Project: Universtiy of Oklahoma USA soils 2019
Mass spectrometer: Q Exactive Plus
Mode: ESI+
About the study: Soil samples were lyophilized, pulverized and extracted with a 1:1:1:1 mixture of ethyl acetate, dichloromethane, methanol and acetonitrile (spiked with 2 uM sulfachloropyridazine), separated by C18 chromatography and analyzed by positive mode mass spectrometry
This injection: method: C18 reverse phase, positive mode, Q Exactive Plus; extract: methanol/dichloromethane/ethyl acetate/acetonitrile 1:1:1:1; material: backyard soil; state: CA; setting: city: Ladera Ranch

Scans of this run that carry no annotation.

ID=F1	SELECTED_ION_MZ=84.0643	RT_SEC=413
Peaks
56.0502 = 999
70.0192 = 488
END

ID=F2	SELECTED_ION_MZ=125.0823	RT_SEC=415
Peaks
125.0823 = 999
84.0560 = 111
84.0448 = 101
84.9603 = 37
83.0608 = 33
84.0642 = 33
END

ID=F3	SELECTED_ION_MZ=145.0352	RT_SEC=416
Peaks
122.0193 = 999
121.9661 = 554
145.0350 = 269
62.9297 = 258
97.0079 = 155
103.9559 = 76
78.9976 = 74
71.0057 = 50
84.9600 = 47
END

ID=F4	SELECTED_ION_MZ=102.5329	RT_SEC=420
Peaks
56.9655 = 999
79.0183 = 410
88.0235 = 132
70.0133 = 68
END

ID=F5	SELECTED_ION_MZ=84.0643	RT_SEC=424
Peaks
56.0503 = 999
END

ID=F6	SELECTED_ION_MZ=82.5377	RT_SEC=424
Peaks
69.6014 = 999
69.5971 = 897
56.0502 = 263
78.5338 = 155
61.9381 = 145
53.5779 = 121
END

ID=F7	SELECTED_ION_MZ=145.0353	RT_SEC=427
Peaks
122.0193 = 999
121.9662 = 838
62.9297 = 458
145.0350 = 244
103.9560 = 138
97.0082 = 135
84.9602 = 41
END

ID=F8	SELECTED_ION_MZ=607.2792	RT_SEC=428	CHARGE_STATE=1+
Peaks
311.1886 = 999
293.1778 = 418
56.9654 = 350
487.2362 = 333
334.2042 = 244
505.2460 = 235
528.2623 = 163
329.1988 = 120
561.2732 = 77
269.0318 = 57
END

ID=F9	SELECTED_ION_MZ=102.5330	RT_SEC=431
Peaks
56.9655 = 999
79.0184 = 392
88.0236 = 249
70.0132 = 138
END

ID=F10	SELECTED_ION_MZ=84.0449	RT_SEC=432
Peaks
84.0448 = 999
56.0502 = 171
END

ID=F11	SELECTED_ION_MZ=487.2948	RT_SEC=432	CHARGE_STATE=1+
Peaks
367.2509 = 999
385.2617 = 440
349.2404 = 278
408.2784 = 249
56.9655 = 198
441.2881 = 144
487.3015 = 72
END

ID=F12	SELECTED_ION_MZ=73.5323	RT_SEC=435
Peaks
56.0502 = 999
57.0341 = 330
71.4657 = 194
51.7523 = 168
71.2220 = 165
50.6153 = 148
58.8283 = 146
63.7958 = 143
END

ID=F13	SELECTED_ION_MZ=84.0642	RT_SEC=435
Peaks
56.0502 = 999
69.0583 = 62
END

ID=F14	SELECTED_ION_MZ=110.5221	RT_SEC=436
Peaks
87.0044 = 999
88.0046 = 223
97.0097 = 130
96.0096 = 115
77.9992 = 115
56.9655 = 79
88.0235 = 78
99.0136 = 71
72.9375 = 66
69.0453 = 60
60.0450 = 44
90.9480 = 40
END

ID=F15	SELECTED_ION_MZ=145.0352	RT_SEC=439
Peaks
121.9662 = 999
122.0193 = 774
62.9297 = 497
145.0351 = 222
103.9556 = 151
97.0078 = 47
84.9602 = 40
78.9976 = 40
END

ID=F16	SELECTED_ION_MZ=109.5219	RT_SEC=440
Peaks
87.0044 = 999
77.9992 = 143
96.0096 = 116
72.9376 = 46
98.0139 = 45
69.0453 = 41
END

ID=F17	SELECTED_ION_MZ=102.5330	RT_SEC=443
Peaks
56.9655 = 999
79.0183 = 396
88.0236 = 233
70.0129 = 84
END

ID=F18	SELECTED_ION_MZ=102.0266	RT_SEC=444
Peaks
56.9655 = 999
79.0183 = 451
88.0236 = 216
70.0131 = 122
END

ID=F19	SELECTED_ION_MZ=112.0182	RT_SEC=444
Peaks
89.0022 = 999
98.0073 = 602
77.0135 = 263
56.9655 = 116
112.0183 = 116
68.0081 = 109
100.0119 = 85
86.0185 = 66
END

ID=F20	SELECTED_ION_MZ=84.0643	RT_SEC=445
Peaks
56.0502 = 999
END

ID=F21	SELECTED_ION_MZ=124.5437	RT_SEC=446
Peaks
83.0608 = 999
107.0604 = 301
84.0562 = 184
84.0449 = 124
END

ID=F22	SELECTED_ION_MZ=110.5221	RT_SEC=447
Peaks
87.0044 = 999
88.0046 = 297
97.0098 = 174
77.9992 = 120
96.0096 = 90
99.0138 = 88
69.0453 = 82
56.9655 = 64
72.9375 = 61
88.0233 = 60
END

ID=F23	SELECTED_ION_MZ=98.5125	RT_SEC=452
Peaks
56.9655 = 999
57.0454 = 188
70.0657 = 91
71.0499 = 51
END

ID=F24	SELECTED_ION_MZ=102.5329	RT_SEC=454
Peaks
56.9655 = 999
79.0184 = 414
88.0236 = 164
70.0132 = 94
END

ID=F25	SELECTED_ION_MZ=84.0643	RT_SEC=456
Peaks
56.0502 = 999
72.0803 = 108
END

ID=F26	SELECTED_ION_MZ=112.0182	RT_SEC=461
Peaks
89.0023 = 999
98.0075 = 581
112.0182 = 258
77.0133 = 193
70.9007 = 163
56.9654 = 90
86.0185 = 55
67.0547 = 54
100.0117 = 42
88.0050 = 40
END

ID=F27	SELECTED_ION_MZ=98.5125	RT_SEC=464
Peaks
56.9655 = 999
57.0454 = 288
70.0657 = 72
63.9777 = 58
END

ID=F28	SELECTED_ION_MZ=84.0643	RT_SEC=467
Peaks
56.0502 = 999
END

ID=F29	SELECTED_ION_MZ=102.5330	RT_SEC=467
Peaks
56.9655 = 999
79.0184 = 344
88.0234 = 176
70.0130 = 76
END

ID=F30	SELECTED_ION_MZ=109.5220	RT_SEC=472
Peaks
87.0044 = 999
77.9992 = 132
96.0095 = 129
98.0138 = 78
69.0453 = 61
END

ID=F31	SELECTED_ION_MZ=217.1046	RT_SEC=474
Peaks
217.1042 = 999
80.9484 = 112
187.0009 = 16
70.9141 = 14
60.9748 = 13
161.1324 = 13
END

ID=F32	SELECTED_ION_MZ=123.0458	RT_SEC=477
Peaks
88.0235 = 999
80.0499 = 981
56.9654 = 933
79.0182 = 842
95.0492 = 538
67.0549 = 503
81.0702 = 451
82.0653 = 446
94.9781 = 413
END

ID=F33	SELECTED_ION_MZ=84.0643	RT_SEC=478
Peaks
56.0502 = 999
END

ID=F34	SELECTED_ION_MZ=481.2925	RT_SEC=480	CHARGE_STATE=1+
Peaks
481.2897 = 999
355.2240 = 246
70.0016 = 116
325.2123 = 31
69.9985 = 18
466.7357 = 15
301.7631 = 15
100.8936 = 13
69.9140 = 12
114.1480 = 12
246.1620 = 12
END

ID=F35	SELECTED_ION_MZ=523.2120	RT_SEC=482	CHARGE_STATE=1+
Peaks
271.0594 = 999
445.1638 = 856
341.1012 = 714
419.1482 = 684
243.0649 = 510
359.1119 = 337
215.0703 = 235
289.0704 = 198
375.1204 = 152
523.2127 = 112
END

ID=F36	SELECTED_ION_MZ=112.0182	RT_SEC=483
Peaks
89.0023 = 999
98.0076 = 710
112.0180 = 306
END

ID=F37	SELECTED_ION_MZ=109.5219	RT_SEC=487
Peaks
87.0044 = 999
98.0139 = 128
77.9992 = 124
96.0096 = 104
69.0452 = 83
86.0068 = 48
72.9376 = 42
93.0451 = 41
END

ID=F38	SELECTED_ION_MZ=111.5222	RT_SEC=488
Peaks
88.0046 = 999
89.0022 = 433
97.0099 = 400
98.0076 = 275
100.0133 = 42
END

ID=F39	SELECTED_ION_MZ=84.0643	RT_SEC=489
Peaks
56.0502 = 999
82.0820 = 68
END

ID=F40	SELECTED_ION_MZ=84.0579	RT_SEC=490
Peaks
84.0559 = 999
56.0502 = 456
69.0504 = 28
END

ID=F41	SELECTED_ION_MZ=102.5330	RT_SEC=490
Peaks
56.9655 = 999
79.0184 = 333
88.0236 = 173
70.0131 = 88
END

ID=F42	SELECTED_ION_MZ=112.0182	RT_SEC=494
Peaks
89.0023 = 999
98.0075 = 768
112.0181 = 391
70.0263 = 191
88.0046 = 109
101.0108 = 53
107.0132 = 49
97.0097 = 43
END

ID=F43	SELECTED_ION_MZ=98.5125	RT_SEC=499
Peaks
57.0455 = 999
56.9655 = 971
70.0657 = 293
END

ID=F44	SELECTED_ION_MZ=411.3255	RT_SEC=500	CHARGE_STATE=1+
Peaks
173.0959 = 999
411.3235 = 928
191.1064 = 822
69.0704 = 586
393.3123 = 362
175.1114 = 219
83.0860 = 189
57.0705 = 150
95.0858 = 149
81.0704 = 140
145.1009 = 134
107.0858 = 131
55.0550 = 127
213.1274 = 86
109.1015 = 86
93.0704 = 55
105.0704 = 55
158.0718 = 54
215.1422 = 53
119.0855 = 51
91.0548 = 49
67.0548 = 47
END

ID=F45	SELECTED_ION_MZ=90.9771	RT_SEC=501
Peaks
65.0392 = 999
71.6210 = 960
51.8883 = 478
55.6676 = 457
55.9753 = 423
END

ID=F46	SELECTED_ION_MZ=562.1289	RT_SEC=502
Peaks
177.0545 = 999
562.1292 = 879
178.0579 = 443
145.0283 = 368
146.0316 = 172
117.0336 = 125
186.0544 = 49
END

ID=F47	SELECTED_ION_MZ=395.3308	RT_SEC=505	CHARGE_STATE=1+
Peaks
69.0704 = 999
395.3277 = 653
377.3190 = 603
209.1327 = 507
227.1432 = 456
157.1011 = 323
83.0860 = 309
81.0704 = 294
57.0706 = 253
251.1795 = 224
211.1471 = 188
241.1591 = 132
95.0859 = 130
55.0549 = 127
109.1012 = 122
195.1162 = 115
197.1324 = 112
97.1014 = 105
237.1644 = 101
223.1475 = 99
215.1432 = 96
93.0705 = 95
END

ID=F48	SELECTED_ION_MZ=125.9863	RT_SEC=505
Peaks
84.9601 = 999
125.9862 = 139
102.9708 = 83
85.0767 = 81
85.0590 = 53
END

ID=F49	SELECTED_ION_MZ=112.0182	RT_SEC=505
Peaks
89.0023 = 999
98.0075 = 540
112.0180 = 345
69.9146 = 125
101.0117 = 91
END

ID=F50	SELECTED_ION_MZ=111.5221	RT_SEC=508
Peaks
88.0046 = 999
97.0098 = 571
89.0022 = 423
98.0075 = 262
70.0657 = 86
106.0152 = 68
END

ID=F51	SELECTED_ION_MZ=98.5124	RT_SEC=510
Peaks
57.0454 = 999
70.0656 = 319
71.9139 = 229
56.9653 = 200
END

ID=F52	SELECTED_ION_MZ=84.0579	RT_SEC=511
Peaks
84.0560 = 999
56.0502 = 501
74.0756 = 32
END

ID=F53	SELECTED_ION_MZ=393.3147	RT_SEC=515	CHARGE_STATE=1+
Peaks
69.0704 = 999
393.3119 = 850
375.3040 = 434
81.0703 = 335
95.0856 = 264
157.1011 = 260
83.0859 = 254
249.1639 = 212
267.1742 = 197
107.0855 = 172
57.0705 = 168
105.0702 = 167
55.0549 = 158
209.1319 = 94
67.0547 = 94
195.1161 = 93
175.1112 = 83
145.1004 = 81
235.1468 = 75
109.1015 = 74
159.1159 = 73
93.0700 = 66
END

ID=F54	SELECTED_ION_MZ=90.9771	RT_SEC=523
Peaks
65.0393 = 999
58.9662 = 757
END

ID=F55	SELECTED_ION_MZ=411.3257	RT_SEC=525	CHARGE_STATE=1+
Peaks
69.0704 = 999
411.3231 = 953
83.0860 = 297
81.0703 = 251
393.3125 = 235
95.0858 = 199
57.0706 = 183
55.0549 = 165
107.0859 = 165
93.0702 = 154
119.0857 = 141
105.0701 = 130
159.1166 = 128
67.0549 = 126
133.1007 = 124
145.1013 = 122
125.1324 = 121
269.1894 = 119
109.1016 = 111
121.1011 = 106
147.1162 = 106
157.1004 = 90
END

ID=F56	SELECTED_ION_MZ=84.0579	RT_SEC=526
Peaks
84.0560 = 999
56.0502 = 449
57.0535 = 169
END

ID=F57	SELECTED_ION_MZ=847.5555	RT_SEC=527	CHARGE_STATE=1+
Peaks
177.0545 = 999
145.0282 = 374
117.0336 = 156
325.2366 = 116
89.0389 = 68
186.0549 = 61
149.0596 = 55
END

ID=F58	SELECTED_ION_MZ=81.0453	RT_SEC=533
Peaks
54.0346 = 999
81.0452 = 968
79.0547 = 231
69.0950 = 50
END

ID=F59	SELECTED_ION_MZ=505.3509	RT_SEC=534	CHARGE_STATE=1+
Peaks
505.3493 = 999
177.0544 = 500
145.0282 = 185
117.0335 = 93
393.2251 = 91
186.0548 = 22
END

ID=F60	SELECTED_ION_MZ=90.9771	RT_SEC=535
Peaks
69.7646 = 999
65.0392 = 177
68.4325 = 109
82.8780 = 99
65.5778 = 85
52.8067 = 76
END

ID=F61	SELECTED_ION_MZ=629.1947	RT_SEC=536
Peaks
91.0577 = 999
356.0698 = 602
225.0425 = 524
73.0473 = 465
355.0692 = 403
285.0090 = 367
372.1010 = 329
114.0734 = 313
299.0609 = 300
286.0093 = 273
226.0428 = 259
300.0614 = 248
223.0632 = 245
371.0999 = 192
224.0636 = 157
167.0552 = 145
268.9772 = 135
430.0878 = 129
283.0294 = 114
269.9779 = 105
227.0219 = 105
360.0277 = 103
END

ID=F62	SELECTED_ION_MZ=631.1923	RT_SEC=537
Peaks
91.0577 = 999
358.0675 = 444
73.0474 = 437
357.0672 = 392
225.0411 = 353
356.0695 = 287
114.0735 = 281
227.0387 = 244
226.0426 = 242
287.0071 = 238
374.0986 = 213
373.0992 = 210
372.1020 = 206
177.0547 = 197
300.0604 = 188
301.0590 = 174
286.0067 = 167
92.0563 = 155
223.0637 = 145
299.0580 = 138
224.0624 = 135
355.0659 = 129
END

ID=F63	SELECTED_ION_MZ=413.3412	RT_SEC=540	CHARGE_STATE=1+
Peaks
413.3388 = 999
95.0859 = 470
81.0704 = 377
69.0704 = 375
395.3287 = 344
145.1011 = 230
107.0857 = 226
57.0706 = 214
55.0549 = 208
105.0701 = 197
93.0702 = 163
71.0860 = 153
121.1010 = 146
67.0549 = 145
133.1013 = 144
109.1011 = 134
377.3187 = 134
83.0858 = 132
143.0858 = 130
157.1004 = 130
79.0547 = 124
119.0856 = 123
END
